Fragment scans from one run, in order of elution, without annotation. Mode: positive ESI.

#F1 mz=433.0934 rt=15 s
Mass;Abund
80.9480;13
104.9933;5
138.9061;12
140.0686;10
140.9030;3
147.0023;4
196.8659;6
198.8610;6
203.0536;10
254.8245;6
256.8197;7
267.0453;46
268.0468;5
305.0854;6
365.1045;100
366.1074;13

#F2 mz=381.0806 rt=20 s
Mass;Abund
118.0865;18
136.0617;11
174.0125;7
185.0362;3
201.0362;4
201.0743;9
203.0522;100
259.0779;13
268.1036;5
329.0863;5
347.0935;29
348.0985;4
361.0664;4
361.1052;8
362.1138;4
379.1224;29

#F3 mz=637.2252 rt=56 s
Mass;Abund
144.0779;4
146.0599;9
188.0707;100
189.0752;11
205.0974;31
206.1010;3
271.0793;4

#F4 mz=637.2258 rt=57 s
Mass;Abund
146.0601;6
188.0711;100
189.0742;13
205.0971;23
206.0997;6
455.1174;4

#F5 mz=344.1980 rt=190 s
Mass;Abund
108.0436;11
138.0533;5
138.0912;7
165.1025;12
344.1964;100

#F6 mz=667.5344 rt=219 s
Mass;Abund
130.0640;3
159.0906;14
230.1139;9
540.0049;4
622.0302;100
623.0294;15

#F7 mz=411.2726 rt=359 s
Mass;Abund
370.0955;5
409.2588;14
411.2722;100

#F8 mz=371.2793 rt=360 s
Mass;Abund
135.0436;100
136.0476;13
146.0719;5
149.0600;4
151.0746;14
177.0905;16
189.0891;6
303.1008;6
304.1092;4
335.1270;3

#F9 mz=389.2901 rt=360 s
Mass;Abund
95.0855;4
135.0430;100
136.0447;11
146.0738;6
147.1159;4
149.0235;4
149.0597;5
149.1337;5
151.0748;13
154.0856;4
163.0370;4
176.0534;4
177.0903;21
178.0965;4
189.0959;7
199.0746;5
263.1065;5
279.2345;4
303.0967;11
304.1070;5
305.1176;6
321.1104;7
335.1286;11
336.1344;5
353.1433;8
370.0957;4

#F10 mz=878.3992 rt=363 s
Mass;Abund
308.1258;100
309.1291;19
326.1360;15
593.2623;3

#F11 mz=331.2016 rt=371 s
Mass;Abund
107.0870;4
115.0544;10
135.0443;28
136.0501;4
143.0497;5
149.0600;6
159.0455;4
171.0435;9
173.0608;9
201.0083;3
201.0544;100
202.0582;12
286.1446;74
287.1433;12

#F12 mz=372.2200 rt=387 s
Mass;Abund
86.0966;5
112.0751;14
131.0491;58
133.0632;4
135.0436;41
138.0893;11
149.0217;5
153.1120;5
161.0590;47
162.0635;8
187.0762;8
201.0918;6
202.0922;4
229.0849;5
314.1207;5
314.1746;100
315.1765;31

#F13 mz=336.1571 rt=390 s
Mass;Abund
334.1418;20
336.1560;100

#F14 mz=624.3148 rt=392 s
Mass;Abund
112.0753;11
169.0643;5
197.0595;4
199.0752;6
227.0700;52
228.0732;7
312.1593;100
313.1625;19
314.1684;4
622.0284;31

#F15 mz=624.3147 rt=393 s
Mass;Abund
112.0752;11
169.0641;6
197.0591;4
199.0749;6
227.0698;54
228.0735;7
312.1591;100
313.1628;18
314.1669;3
540.0065;5
622.0281;57

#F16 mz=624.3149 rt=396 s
Mass;Abund
112.0754;23
164.1064;5
169.0642;7
197.0595;5
199.0750;8
227.0699;57
228.0735;8
312.1592;100
313.1624;20
540.0054;4
622.0289;43

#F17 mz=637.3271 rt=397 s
Mass;Abund
98.0597;3
112.0755;16
131.0490;3
161.0600;8
164.1060;4
165.1143;18
169.0649;6
197.0576;3
199.0760;5
227.0701;37
228.0739;5
312.1593;73
313.1629;16
326.1751;100
327.1786;23

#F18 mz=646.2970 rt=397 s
Mass;Abund
326.1744;8
333.2041;16
334.1411;100
335.1450;18

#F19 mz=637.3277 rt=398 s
Mass;Abund
98.0602;3
112.0754;22
131.0491;4
161.0593;8
164.1060;4
165.1142;19
169.0645;6
197.0588;3
199.0741;6
227.0701;46
228.0723;7
312.1594;69
313.1633;14
326.1754;100
327.1783;25
337.2741;3

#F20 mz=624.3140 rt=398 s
Mass;Abund
112.0753;14
169.0645;5
199.0750;5
227.0699;33
228.0734;4
312.1595;56
313.1620;11
477.9886;4
540.0067;10
558.0148;3
622.0286;100

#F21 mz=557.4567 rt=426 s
Mass;Abund
95.0862;7
97.1017;6
109.1011;6
119.0822;7
123.1188;7
131.0826;6
133.0992;8
147.1193;8
161.1329;13
173.1320;6
175.1488;14
184.0746;16
187.1508;9
189.1609;5
209.1548;6
211.1490;6
217.1940;5
245.2276;5
247.1624;5
251.2027;5
279.2329;5
286.1451;6
289.2174;6
303.2333;9
305.2482;7
315.2423;5
317.2449;5
331.2716;5
345.2820;5
401.3391;5
415.3506;5
521.4297;12
522.4412;5
539.4504;12
540.4490;7
557.4568;100

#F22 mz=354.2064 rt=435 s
Mass;Abund
98.0594;9
103.0548;8
126.0897;8
129.0709;4
131.0472;14
135.0439;100
136.0476;8
157.0649;3
159.0428;3
161.0597;4
173.0582;4
185.0574;4
187.0758;4
255.1402;7
354.2059;29

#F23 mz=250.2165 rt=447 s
Mass;Abund
81.0328;11
95.0477;3
98.0597;19
124.0762;15
137.0835;4
139.0999;4
150.0924;7
152.1056;7
154.9433;4
161.1305;4
165.1191;5
172.9517;7
179.1434;6
196.2068;4
250.2177;100

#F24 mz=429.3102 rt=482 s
Mass;Abund
86.0990;4
107.0499;3
121.1035;3
123.0431;5
131.0487;10
135.0438;100
136.0470;14
145.0676;4
149.0592;4
157.0616;5
161.0605;10
173.0536;4
175.0716;7
185.0596;5
187.0765;5
189.0870;3
283.1708;13
284.1697;4
311.1655;7
311.2953;10
337.2083;3
372.2518;5
384.2530;94
385.2570;24
386.2558;5

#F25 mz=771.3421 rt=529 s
Mass;Abund
151.0016;20
169.0116;6
184.0421;6
184.0732;60
198.1522;5
203.0531;5
238.1816;23
239.1816;9
257.0255;11
267.2647;6
306.2807;17
307.2825;4
308.2921;5
320.2625;10
322.2731;6
337.2722;8
338.2693;14
339.2684;5
341.3039;13
347.2959;11
383.3208;7
437.2895;11
438.3033;4
459.2715;19
477.2781;13
478.2833;6
519.2969;9
537.2979;13
538.3059;5
555.3093;5
579.3085;15
580.3101;7
683.3353;6
684.3300;4
729.3292;10
771.3453;100

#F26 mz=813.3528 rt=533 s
Mass;Abund
150.9999;51
184.0728;100
185.0775;9
257.0271;25
267.2664;6
341.3043;15
342.3113;5
347.2913;7
348.2940;3
383.3144;10
384.3227;3
411.3108;3
437.2899;27
438.2940;16
459.2713;50
460.2757;13
461.2762;4
477.2817;48
478.2870;14
519.2935;24
520.2921;11
547.0861;4
558.3372;4
577.2995;4
579.3137;73
580.3161;23
581.3181;6
813.3500;78

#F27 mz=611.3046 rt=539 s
Mass;Abund
85.1022;6
239.2342;15
240.2314;4
257.0270;100
258.0345;7
355.2841;98
356.2899;20
357.2864;7
377.2652;15
449.2533;4
611.3063;52

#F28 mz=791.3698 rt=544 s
Mass;Abund
171.0284;11
175.0245;3
184.0733;100
185.0765;11
189.0384;4
203.0553;9
213.0387;12
231.0481;4
245.0639;3
257.0291;5
267.0126;17
267.2681;14
285.0246;7
299.0403;5
317.0527;4
327.0354;5
341.3055;34
342.3083;6
383.3146;17
384.3199;6
387.0561;3
409.2963;6
427.3053;20
428.3076;8
437.2902;36
438.2948;12
455.2962;6
469.3154;24
470.3175;7
497.3119;9
498.3182;4
515.3231;32
516.3236;11
557.3322;18
558.3352;5

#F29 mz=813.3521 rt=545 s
Mass;Abund
150.9998;31
184.0725;100
257.0276;10
267.2667;4
341.3061;7
347.2923;6
383.3163;6
411.3090;3
437.2906;11
438.2971;5
459.2701;21
460.2765;7
477.2839;21
478.2871;7
519.2935;16
520.3037;4
579.3141;23
580.3179;10
597.3258;4
725.3362;5
813.3539;92

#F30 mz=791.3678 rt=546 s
Mass;Abund
171.0264;3
184.0728;100
185.0757;9
213.0401;4
267.0127;4
267.2673;5
341.3052;11
342.3095;3
383.3146;6
427.3053;6
437.2905;12
438.2920;3
469.3179;8
470.3204;3
515.3212;8
516.3208;3
557.3289;4

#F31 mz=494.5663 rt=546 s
Mass;Abund
381.3051;4
494.5654;100

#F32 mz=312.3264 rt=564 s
Mass;Abund
88.0761;13
141.0708;5
169.0650;3
227.0729;3
251.0910;3
310.3140;7
312.3274;100

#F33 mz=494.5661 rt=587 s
Mass;Abund
270.3179;2
494.5674;100

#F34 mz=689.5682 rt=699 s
Mass;Abund
411.3613;7
433.3279;5
468.4033;6
489.3948;5
495.4463;8
496.4387;4
686.4686;8
689.5732;100

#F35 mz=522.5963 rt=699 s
Mass;Abund
520.5862;7
522.5996;100

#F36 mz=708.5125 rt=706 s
Mass;Abund
439.2067;9
495.2661;51
496.2698;16
497.2704;4
551.3284;85
552.3323;29
553.3363;6
607.3920;100
608.3948;55
609.4025;8
663.4550;83
664.4584;42
665.4620;10

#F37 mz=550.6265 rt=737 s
Mass;Abund
550.6304;100

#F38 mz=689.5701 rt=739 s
Mass;Abund
383.3110;11
405.2939;6
406.3090;5
411.3456;7
579.5324;11
580.5400;5
686.4496;5
687.4644;6
689.5721;100

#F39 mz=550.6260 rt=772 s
Mass;Abund
547.3265;4
550.6291;100

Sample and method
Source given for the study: food metagenome
Acquired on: maXis
Preparation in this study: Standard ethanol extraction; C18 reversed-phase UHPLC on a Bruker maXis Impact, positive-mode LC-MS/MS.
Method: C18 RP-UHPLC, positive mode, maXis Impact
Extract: ethanol
Material: steak crostini bread
Dataset: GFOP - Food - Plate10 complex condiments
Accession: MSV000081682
